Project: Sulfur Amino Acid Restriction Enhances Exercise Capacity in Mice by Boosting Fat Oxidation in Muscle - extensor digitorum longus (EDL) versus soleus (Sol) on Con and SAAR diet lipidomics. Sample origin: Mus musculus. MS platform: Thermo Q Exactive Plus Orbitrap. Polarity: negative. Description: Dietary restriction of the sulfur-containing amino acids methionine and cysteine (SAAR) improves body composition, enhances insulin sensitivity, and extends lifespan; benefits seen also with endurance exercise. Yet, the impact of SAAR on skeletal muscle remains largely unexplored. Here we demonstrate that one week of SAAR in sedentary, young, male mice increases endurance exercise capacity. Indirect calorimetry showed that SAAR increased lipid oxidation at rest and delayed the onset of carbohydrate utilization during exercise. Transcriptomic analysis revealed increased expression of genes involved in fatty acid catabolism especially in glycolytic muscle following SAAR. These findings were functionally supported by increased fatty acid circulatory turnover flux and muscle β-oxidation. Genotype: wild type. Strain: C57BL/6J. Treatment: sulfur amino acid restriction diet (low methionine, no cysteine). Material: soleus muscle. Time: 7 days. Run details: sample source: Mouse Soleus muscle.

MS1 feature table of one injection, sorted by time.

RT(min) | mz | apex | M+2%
13.46 | 677.609 | 3.9e5 | -
13.46 | 565.556 | 2.7e5 | -
13.46 | 757.611 | 2.7e5 | -
13.46 | 611.452 | 2.3e5 | -
13.46 | 816.530 | 2.2e5 | -
13.46 | 489.395 | 2.2e5 | -
13.46 | 773.640 | 2.2e5 | -
13.46 | 725.640 | 2.1e5 | -
13.46 | 696.635 | 2.0e5 | -
13.46 | 768.556 | 1.9e5 | -
13.46 | 585.502 | 1.8e5 | -
13.46 | 693.603 | 1.7e5 | -
13.46 | 846.565 | 1.6e5 | -
13.46 | 983.876 | 1.6e5 | -
13.46 | 817.629 | 1.4e5 | -
13.46 | 649.578 | 1.3e5 | -
13.46 | 255.197 | 1.3e5 | -
13.48 | 522.358 | 7.1e5 | -
13.48 | 615.442 | 3.0e5 | -
13.48 | 305.179 | 1.6e5 | -
13.48 | 751.646 | 1.5e5 | -
13.48 | 742.666 | 1.3e5 | -
13.50 | 220.147 | 9.5e5 | -
13.50 | 698.309 | 3.5e5 | -
13.50 | 789.869 | 2.0e5 | -
13.50 | 503.265 | 1.8e5 | -
13.50 | 789.634 | 1.7e5 | -
13.50 | 593.516 | 1.7e5 | -
13.50 | 831.645 | 1.6e5 | -
13.50 | 744.281 | 1.4e5 | -
13.53 | 288.031 | 5.0e5 | -
13.53 | 922.578 | 4.1e5 | -
13.53 | 414.374 | 4.1e5 | -
13.53 | 662.328 | 3.8e5 | -
13.53 | 449.254 | 3.8e5 | -
13.53 | 601.427 | 2.8e5 | -
13.53 | 578.137 | 2.5e5 | -
13.53 | 492.325 | 2.2e5 | -
13.53 | 633.583 | 2.0e5 | -
13.53 | 438.078 | 1.8e5 | -
13.53 | 733.565 | 1.7e5 | -
13.53 | 580.133 | 1.6e5 | -
13.53 | 803.615 | 1.5e5 | -
13.55 | 639.442 | 6.7e5 | -
13.55 | 593.551 | 5.3e5 | -
13.55 | 802.536 | 4.7e5 | -
13.55 | 662.477 | 3.7e5 | -
13.55 | 822.529 | 3.3e5 | -
13.55 | 791.273 | 3.0e5 | -
13.55 | 707.620 | 2.9e5 | -
13.55 | 563.395 | 1.7e5 | -
13.55 | 769.646 | 1.7e5 | -
13.55 | 549.406 | 1.6e5 | -
13.55 | 519.405 | 1.4e5 | -
13.55 | 539.467 | 1.4e5 | -
13.55 | 787.624 | 1.4e5 | -
13.55 | 808.628 | 1.3e5 | -
13.57 | 766.515 | 1.2e6 | 32
13.57 | 775.550 | 1.1e6 | 27
13.57 | 383.353 | 6.1e5 | -
13.57 | 718.613 | 5.4e5 | -
13.57 | 793.534 | 4.0e5 | 31
13.57 | 668.656 | 1.9e5 | -
13.57 | 786.303 | 1.9e5 | -
13.57 | 954.566 | 1.5e5 | -
13.60 | 627.442 | 8.2e5 | -
13.60 | 938.592 | 7.1e5 | 20
13.60 | 716.525 | 5.8e5 | -
13.60 | 451.415 | 3.8e5 | -
13.60 | 453.395 | 3.1e5 | -
13.60 | 758.580 | 2.9e5 | -
13.60 | 924.575 | 2.5e5 | -
13.60 | 844.552 | 1.6e5 | -
13.62 | 409.311 | 1.2e6 | -
13.62 | 736.493 | 1.2e6 | -
13.62 | 810.543 | 1.2e6 | -
13.62 | 676.280 | 1.0e6 | 38
13.62 | 655.421 | 7.7e5 | -
13.62 | 709.432 | 7.1e5 | -
13.62 | 748.492 | 5.9e5 | -
13.62 | 312.291 | 5.6e5 | -
13.62 | 757.647 | 4.8e5 | -
13.62 | 700.914 | 3.8e5 | -
13.62 | 640.303 | 3.7e5 | -
13.62 | 516.288 | 3.3e5 | -
13.62 | 751.577 | 2.7e5 | 50
13.62 | 650.618 | 2.4e5 | -
13.62 | 476.276 | 2.4e5 | -
13.62 | 733.601 | 2.3e5 | -
13.62 | 896.541 | 2.1e5 | -
13.62 | 661.506 | 1.9e5 | -
13.62 | 680.317 | 1.8e5 | -
13.62 | 857.595 | 1.8e5 | -
13.62 | 659.549 | 1.5e5 | -
13.62 | 263.950 | 1.5e5 | -
13.62 | 944.602 | 1.3e5 | -
13.64 | 828.576 | 9.3e5 | 16
13.64 | 718.482 | 7.1e5 | -
13.64 | 768.496 | 6.2e5 | -
13.64 | 241.217 | 2.5e5 | -
